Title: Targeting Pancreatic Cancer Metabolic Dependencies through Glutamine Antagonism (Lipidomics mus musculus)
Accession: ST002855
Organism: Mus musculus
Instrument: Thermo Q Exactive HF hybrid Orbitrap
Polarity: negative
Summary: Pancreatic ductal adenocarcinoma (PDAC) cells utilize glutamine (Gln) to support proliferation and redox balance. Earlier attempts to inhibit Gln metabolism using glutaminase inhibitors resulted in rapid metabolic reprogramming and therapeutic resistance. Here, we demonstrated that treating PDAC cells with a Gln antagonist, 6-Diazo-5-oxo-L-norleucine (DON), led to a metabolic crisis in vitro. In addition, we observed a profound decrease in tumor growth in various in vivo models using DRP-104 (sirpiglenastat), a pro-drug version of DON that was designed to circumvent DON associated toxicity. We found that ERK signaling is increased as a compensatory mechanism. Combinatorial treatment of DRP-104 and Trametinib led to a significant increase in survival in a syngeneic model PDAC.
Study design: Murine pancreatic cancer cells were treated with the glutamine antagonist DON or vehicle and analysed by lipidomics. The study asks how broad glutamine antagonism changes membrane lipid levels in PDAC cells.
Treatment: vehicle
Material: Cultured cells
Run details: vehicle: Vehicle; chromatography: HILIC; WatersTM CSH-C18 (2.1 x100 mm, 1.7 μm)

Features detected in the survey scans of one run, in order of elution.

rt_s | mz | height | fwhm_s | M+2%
1179 | 469.230 | 2.0e4 | 4 | -
1179 | 396.188 | 2.0e4 | 7 | -
1179 | 476.287 | 2.0e4 | 5 | -
1179 | 396.224 | 2.0e4 | 8 | -
1179 | 465.246 | 2.0e4 | 8 | -
1179 | 445.209 | 2.0e4 | 4 | -
1179 | 401.230 | 2.0e4 | 9 | -
1179 | 385.199 | 2.0e4 | 5 | -
1179 | 424.183 | 2.0e4 | 5 | -
1179 | 494.225 | 1.9e4 | 5 | -
1179 | 467.214 | 1.9e4 | 5 | -
1179 | 387.214 | 1.9e4 | 8 | -
1179 | 508.240 | 1.9e4 | 4 | -
1179 | 405.225 | 1.9e4 | 7 | -
1179 | 419.241 | 1.9e4 | 7 | -
1179 | 361.199 | 1.9e4 | 9 | -
1179 | 412.219 | 1.9e4 | 7 | -
1179 | 512.272 | 1.9e4 | 8 | -
1179 | 445.245 | 1.9e4 | 8 | -
1179 | 480.209 | 1.9e4 | 5 | -
1179 | 449.251 | 1.9e4 | 8 | -
1179 | 513.256 | 1.9e4 | 5 | -
1179 | 431.193 | 1.9e4 | 5 | -
1179 | 384.203 | 1.9e4 | 8 | -
1179 | 419.204 | 1.9e4 | 4 | -
1179 | 391.209 | 1.9e4 | 7 | -
1179 | 482.225 | 1.9e4 | 5 | -
1179 | 357.204 | 1.9e4 | 9 | -
1179 | 359.183 | 1.9e4 | 5 | -
1179 | 403.209 | 1.9e4 | 5 | -
1179 | 369.177 | 1.8e4 | 5 | -
1179 | 382.209 | 1.8e4 | 8 | -
1179 | 474.272 | 1.8e4 | 5 | -
1179 | 526.287 | 1.8e4 | 8 | -
1179 | 403.246 | 1.8e4 | 12 | -
1179 | 350.183 | 1.8e4 | 5 | -
1179 | 413.203 | 1.8e4 | 4 | -
1179 | 458.241 | 1.8e4 | 8 | -
1179 | 522.256 | 1.8e4 | 4 | -
1179 | 426.199 | 1.8e4 | 4 | -
1179 | 463.230 | 1.7e4 | 5 | -
1179 | 377.193 | 1.7e4 | 5 | -
1179 | 451.230 | 1.7e4 | 5 | -
1179 | 475.256 | 1.7e4 | 8 | -
1179 | 398.219 | 1.7e4 | 8 | -
1179 | 481.241 | 1.7e4 | 4 | -
1179 | 415.209 | 1.7e4 | 5 | -
1179 | 461.251 | 1.7e4 | 8 | -
1179 | 447.235 | 1.7e4 | 5 | -
1179 | 437.214 | 1.7e4 | 5 | -
1179 | 433.220 | 1.7e4 | 5 | -
1179 | 417.225 | 1.7e4 | 5 | -
1179 | 407.204 | 1.6e4 | 5 | -
1179 | 382.172 | 1.6e4 | 7 | -
1179 | 363.177 | 1.6e4 | 8 | -
1179 | 493.277 | 1.6e4 | 8 | -
1179 | 445.220 | 1.6e4 | 4 | -
1179 | 443.214 | 1.6e4 | 4 | -
1179 | 507.257 | 1.6e4 | 5 | -
1179 | 389.230 | 1.6e4 | 11 | -
1179 | 428.230 | 1.6e4 | 5 | -
1179 | 355.188 | 1.6e4 | 4 | -
1179 | 512.235 | 1.5e4 | 5 | -
1179 | 521.272 | 1.5e4 | 7 | -
1179 | 475.230 | 1.5e4 | 4 | -
1179 | 509.272 | 1.5e4 | 8 | -
1179 | 435.199 | 1.5e4 | 5 | -
1179 | 540.267 | 1.5e4 | 4 | -
1179 | 457.230 | 1.5e4 | 4 | -
1179 | 477.246 | 1.4e4 | 9 | -
1179 | 495.257 | 1.4e4 | 7 | -
1179 | 412.183 | 1.4e4 | 5 | -
1179 | 368.172 | 1.4e4 | 4 | -
1179 | 431.241 | 1.3e4 | 5 | -
1179 | 442.230 | 1.3e4 | 7 | -
1179 | 354.156 | 1.3e4 | 5 | -
1179 | 399.214 | 1.3e4 | 5 | -
1181 | 375.167 | 4.9e4 | 5 | -
1181 | 361.151 | 4.7e4 | 5 | -
1181 | 379.161 | 4.1e4 | 5 | -
1181 | 390.178 | 3.7e4 | 5 | -
1181 | 391.162 | 3.5e4 | 5 | -
1181 | 364.162 | 3.4e4 | 5 | -
1181 | 367.161 | 3.3e4 | 5 | -
1181 | 365.146 | 3.3e4 | 4 | -
1181 | 405.177 | 3.1e4 | 5 | -
1181 | 376.162 | 3.1e4 | 5 | -
1181 | 435.188 | 3.0e4 | 4 | -
1181 | 377.146 | 3.0e4 | 4 | -
1181 | 416.193 | 3.0e4 | 5 | -
1181 | 403.161 | 2.6e4 | 4 | -
1181 | 420.188 | 2.6e4 | 5 | -
1181 | 358.151 | 2.5e4 | 5 | -
1181 | 359.135 | 2.4e4 | 4 | -
1181 | 388.162 | 2.4e4 | 4 | -
1181 | 362.146 | 2.4e4 | 5 | -
1181 | 351.130 | 2.4e4 | 4 | -
1181 | 411.188 | 2.3e4 | 5 | -
1181 | 363.130 | 2.2e4 | 4 | -
1181 | 418.173 | 2.1e4 | 4 | -
1181 | 392.157 | 1.8e4 | 5 | -
